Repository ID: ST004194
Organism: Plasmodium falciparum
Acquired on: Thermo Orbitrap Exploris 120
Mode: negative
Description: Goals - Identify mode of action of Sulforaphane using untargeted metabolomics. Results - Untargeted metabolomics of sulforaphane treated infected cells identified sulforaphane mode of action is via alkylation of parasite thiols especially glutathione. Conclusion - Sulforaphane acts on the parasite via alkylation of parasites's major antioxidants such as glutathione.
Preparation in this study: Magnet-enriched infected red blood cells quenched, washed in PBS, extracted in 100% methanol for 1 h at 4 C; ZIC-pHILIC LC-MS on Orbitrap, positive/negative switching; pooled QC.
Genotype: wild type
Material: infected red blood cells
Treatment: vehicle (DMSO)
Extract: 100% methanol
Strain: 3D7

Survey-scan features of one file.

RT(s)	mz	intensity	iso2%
366	844.572	5.0e5	-
366	701.514	4.4e5	-
366	872.659	3.7e5	-
366	761.545	3.5e5	-
366	269.103	3.1e5	-
366	616.471	2.8e5	-
366	84.841	2.7e5	-
366	820.624	1.6e5	-
366	689.496	1.5e5	-
366	872.602	1.3e5	-
366	899.686	1.3e5	-
366	829.608	1.2e5	-
366	307.166	1.2e5	-
366	871.591	1.1e5	-
366	236.129	1.1e5	-
366	703.513	1.1e5	-
366	116.929	9.6e4	-
366	672.470	8.1e4	-
366	800.545	7.7e4	-
367	806.556	3.6e5	-
367	386.182	3.6e5	-
367	842.556	3.6e5	-
367	823.584	3.0e5	-
367	237.113	2.9e5	-
367	801.577	2.5e5	-
367	860.611	2.4e5	-
367	789.576	2.0e5	-
367	723.498	1.3e5	-
367	697.482	1.2e5	-
367	747.565	1.1e5	-
367	849.552	1.1e5	-
367	794.611	9.5e4	-
367	241.108	9.0e4	-
367	817.608	8.3e4	-
368	673.482	7.0e5	-
368	81.059	6.8e5	-
368	137.024	4.5e5	-
368	771.568	4.4e5	-
368	82.616	4.1e5	-
368	736.533	2.8e5	-
368	178.066	2.6e5	-
368	732.522	2.5e5	-
368	81.170	2.5e5	-
368	588.307	2.2e5	-
368	809.517	2.1e5	-
368	241.156	1.7e5	-
368	82.728	1.5e5	-
368	84.173	1.5e5	-
368	632.370	1.0e5	-
369	717.485	4.7e5	-
369	272.187	3.0e5	-
370	171.103	6.6e5	-
370	584.358	6.3e5	-
370	503.352	6.2e5	-
370	517.368	5.6e5	-
370	448.307	5.3e5	-
370	540.331	5.3e5	-
370	418.251	5.2e5	-
370	241.072	4.3e5	-
370	494.335	4.0e5	-
370	619.233	3.0e5	-
370	464.315	3.0e5	-
370	129.056	3.0e5	-
370	302.197	2.6e5	-
370	393.769	2.6e5	-
370	243.124	2.5e5	-
370	273.134	2.4e5	-
370	129.092	2.3e5	-
370	211.098	1.8e5	-
370	568.362	1.7e5	-
371	571.289	7.6e5	-
371	83.050	7.5e5	-
371	903.666	6.9e5	-
371	159.066	6.5e5	-
371	187.097	6.4e5	-
371	965.666	6.4e5	-
371	359.171	6.2e5	-
371	226.158	6.1e5	-
371	213.077	5.9e5	-
371	173.082	5.8e5	-
371	215.092	5.7e5	-
371	189.113	5.6e5	-
371	173.046	5.5e5	-
371	175.097	5.2e5	-
371	157.051	4.8e5	-
371	157.087	4.3e5	-
371	596.403	4.3e5	-
371	199.098	4.3e5	-
371	254.103	4.0e5	-
371	526.316	3.9e5	-
371	143.071	3.8e5	-
371	476.278	3.6e5	-
371	173.118	3.4e5	-
371	500.279	3.2e5	-
371	219.124	3.0e5	-
371	720.503	2.9e5	-
371	663.426	2.9e5	-
371	210.077	2.8e5	-
371	467.324	2.7e5	-
371	152.072	2.7e5	-
371	233.139	2.6e5	-
371	259.119	2.6e5	-
371	285.134	2.4e5	-
371	194.119	2.2e5	-
371	759.497	2.0e5	-
371	313.238	1.7e5	-
372	186.113	6.6e5	-
372	205.108	6.5e5	-
372	231.087	6.1e5	-
372	187.109	6.1e5	-
372	226.108	5.5e5	-
372	440.251	5.1e5	-
372	201.077	4.6e5	-
372	241.145	4.6e5	-
372	203.093	4.4e5	-
372	224.166	4.1e5	-
372	289.129	4.1e5	-
372	257.140	3.6e5	-
372	665.327	3.6e5	-
372	127.040	3.6e5	-
372	233.103	3.2e5	-
372	87.045	3.2e5	-
372	823.555	3.2e5	-
372	221.093	3.0e5	-
372	172.040	2.9e5	-
372	217.108	2.8e5	-
372	243.160	2.7e5	-
372	217.072	2.5e5	-
372	247.118	2.5e5	-
372	243.087	2.5e5	-
372	191.093	2.3e5	-
372	170.082	2.3e5	-
372	448.231	2.1e5	-
372	437.268	2.1e5	-
372	341.160	1.9e5	-
372	417.199	1.6e5	-
372	229.072	1.5e5	-
372	254.698	6.8e5	-
372	380.257	5.4e5	-
372	330.192	4.8e5	-
372	370.235	3.9e5	-
372	688.331	3.5e5	-
372	292.061	2.6e5	-
372	344.035	2.2e5	-
372	457.246	2.1e5	-
373	297.066	6.0e5	-
373	514.673	5.1e5	-
373	983.720	2.0e5	-
374	955.689	6.2e5	-
374	969.705	3.9e5	-
375	847.591	2.1e5	-
375	85.029	1.5e5	-
375	957.695	1.2e5	-
375	307.212	6.7e4	-
376	750.545	1.3e5	-
376	277.119	8.2e4	-
376	726.581	7.8e4	-
376	872.658	6.7e4	-
377	835.590	1.1e5	-
379	639.445	1.2e5	-
380	536.236	1.2e5	-
380	808.514	1.1e5	-
380	767.544	1.1e5	-
380	838.561	1.1e5	-
380	871.655	1.1e5	-
380	971.710	8.9e4	-
380	792.557	8.4e4	-
380	762.510	7.0e4	-
380	713.495	6.7e4	-
381	956.692	3.3e5	-
381	122.025	1.0e5	-
381	177.023	9.5e4	-
381	288.156	9.0e4	-
381	93.020	8.0e4	-
382	740.524	2.4e5	-
382	367.224	1.3e5	-
382	304.236	7.1e4	-
382	844.572	1.3e5	-
382	848.657	9.7e4	-
382	91.176	9.4e4	-
382	328.155	8.4e4	-
384	469.278	1.6e5	-
384	196.867	9.1e4	-
384	877.693	6.8e4	-
385	168.067	4.0e5	-
385	768.555	9.2e4	-
385	842.557	9.1e4	-
385	719.483	7.9e4	-
385	751.548	6.9e4	-
386	845.575	7.6e4	-
386	214.833	7.0e4	-
387	516.331	2.8e5	-
387	265.050	1.1e5	-
388	143.916	1.0e5	-
389	398.183	8.7e4	-
389	773.533	7.6e4	-
390	741.527	1.2e5	-
390	194.869	1.0e5	-
390	688.492	8.6e4	-
391	267.146	6.3e5	-
391	154.015	7.0e4	-
392	529.242	1.7e5	-
393	220.147	6.7e4	-
394	235.121	1.9e5	-
394	400.253	1.3e5	-
394	765.528	1.1e5	-
394	895.624	7.5e4	-
395	169.098	1.8e5	-
395	736.493	8.0e4	-
395	462.246	7.8e4	-
395	469.340	7.6e4	-
396	389.204	9.4e4	-
397	375.188	8.8e4	-
397	399.099	7.3e4	-
398	165.041	2.5e5	-
398	868.571	7.2e4	-
399	438.236	1.1e5	-
399	132.868	8.5e4	-
399	405.178	6.8e4	-
400	218.123	1.1e5	-
400	732.529	8.1e4	-
400	748.525	7.6e4	-
401	186.056	4.3e5	-
401	761.358	1.1e5	-
402	669.456	3.9e5	-
402	142.066	7.6e4	-
403	746.516	1.0e5	-
403	494.225	8.3e4	-
403	718.530	1.2e5	-
403	107.934	1.1e5	-
404	401.183	2.3e5	-
404	623.268	1.3e5	-
407	641.091	1.2e5	-
407	616.372	9.4e4	-
408	591.344	4.1e5	-
408	178.051	3.2e5	-
408	817.512	1.1e5	-
409	589.328	1.9e5	-
411	424.220	7.7e4	-
412	260.104	1.1e5	-
413	132.012	7.0e4	-
413	218.103	2.6e5	-
414	283.256	9.3e4	-
415	385.173	1.7e5	-
415	167.058	8.1e4	-
416	522.268	1.3e5	-
417	592.347	1.6e5	-
418	701.392	5.4e5	-
418	249.055	4.5e5	-
418	105.936	2.8e5	-
418	927.560	1.7e5	-
418	691.458	7.4e4	-
420	219.044	7.1e4	-
421	116.072	7.6e4	-
424	878.507	2.5e5	-
424	300.135	3.6e5	-
424	213.124	2.1e5	-
424	344.183	8.5e4	-
424	773.486	6.9e4	-
425	341.146	4.3e5	-
425	164.035	1.6e5	-
425	253.086	9.7e4	-
425	286.079	8.3e4	-
425	168.050	8.2e4	-
426	96.970	1.5e5	-
426	879.510	1.2e5	-
426	725.327	6.7e4	-
427	195.033	7.0e5	-
427	716.303	8.0e4	-
427	93.020	7.1e4	-
428	244.130	1.2e5	-
428	377.142	9.7e4	-
428	678.445	6.9e4	-
429	499.252	3.1e5	-
429	547.317	2.9e5	-
429	359.125	1.8e5	-
430	569.265	3.8e5	-
430	673.367	7.5e4	-
432	412.220	4.5e5	-
432	372.189	9.2e4	-
432	205.832	7.9e4	-
432	795.434	7.9e4	-
434	460.205	6.7e4	-
434	185.082	3.5e5	-
434	130.051	1.5e5	-
435	732.529	7.2e4	-
435	664.430	6.8e4	-
436	382.173	9.6e4	-
436	311.296	6.7e4	-
437	190.037	6.9e4	-
438	116.929	1.2e5	-
440	650.319	8.4e4	-
441	548.321	7.3e4	-
441	746.540	6.8e4	-
442	251.059	2.2e5	-
442	134.047	7.5e4	-
443	619.338	1.1e5	-
445	398.204	8.5e4	-
445	649.411	9.5e4	-
446	185.106	1.4e5	-
446	253.131	1.4e5	-
447	421.220	1.0e5	-
447	616.339	7.2e4	-
448	341.183	3.6e5	-
448	328.045	1.9e5	-
448	173.093	1.8e5	-
448	580.285	1.1e5	-
448	534.235	8.9e4	-
448	426.135	6.6e4	-
449	563.312	5.5e5	-
449	147.066	8.9e4	-
449	659.320	8.5e4	-
449	275.047	7.8e4	-
450	237.083	2.6e5	-
450	491.229	1.2e5	-
450	411.057	1.2e5	-
450	101.734	1.2e5	-
451	689.466	8.6e4	-
452	579.282	3.3e5	-
452	547.733	2.5e5	-
452	996.669	9.7e4	-
452	719.403	9.5e4	-
453	917.602	4.2e5	-
453	360.071	8.9e4	-
454	259.073	3.7e5	-
454	515.283	1.3e5	-
454	199.134	7.3e4	-
455	160.061	1.3e5	-
456	187.072	1.1e5	-
457	449.183	2.2e5	-
458	570.268	7.2e4	-
458	93.021	7.1e4	-
459	637.349	1.5e5	-
459	189.132	8.7e4	-
459	112.052	6.7e4	-
460	530.239	1.3e5	-
460	203.104	9.6e4	-
460	482.229	8.5e4	-
460	716.303	7.1e4	-
461	455.182	6.9e5	-
461	337.017	1.7e5	-
462	237.083	4.1e5	-
462	217.083	3.5e5	-
462	489.169	2.9e5	-
462	703.407	2.7e5	-
463	335.068	3.6e5	-
463	170.997	1.2e5	-
463	499.168	1.1e5	-
463	203.834	8.4e4	-
463	92.022	8.1e4	-
463	529.299	8.1e4	-
463	891.381	7.2e4	-
464	456.185	1.3e5	-
464	113.024	6.6e4	-
465	667.262	6.9e4	-
465	237.074	7.9e4	-
466	72.588	1.7e5	-
466	686.278	1.5e5	-
466	139.007	7.7e4	-
467	481.161	7.0e5	-
467	692.427	2.6e5	-
467	243.062	9.2e4	-
467	147.045	6.8e4	-
468	531.275	2.0e5	-
468	357.089	1.4e5	-
468	165.019	9.2e4	-
468	925.380	9.1e4	-
469	513.146	1.5e5	-
469	239.098	1.0e5	-
469	115.004	9.0e4	-
469	93.020	8.4e4	-
469	113.061	6.7e4	-
470	623.333	7.5e5	-
470	76.715	3.0e5	-
470	735.272	2.7e5	-
471	175.061	1.0e5	-
472	205.909	1.2e5	-
472	207.906	8.6e4	-
473	423.093	9.8e4	-
474	624.337	2.2e5	-
474	498.176	1.9e5	-
474	237.068	8.7e4	-
474	693.431	8.0e4	-
474	573.167	7.4e4	-
474	513.201	7.2e4	-
475	744.556	1.4e5	-
475	241.181	8.4e4	-
475	253.145	6.7e4	-
476	761.459	9.1e4	-
477	537.287	4.0e5	-
477	450.175	1.9e5	-
477	188.045	1.4e5	-
477	317.125	1.3e5	-
477	620.272	9.2e4	-
477	201.113	8.7e4	-
477	84.951	8.0e4	-
477	372.141	7.6e4	-
477	93.020	7.6e4	-
478	555.224	1.3e5	-
478	487.188	1.1e5	-
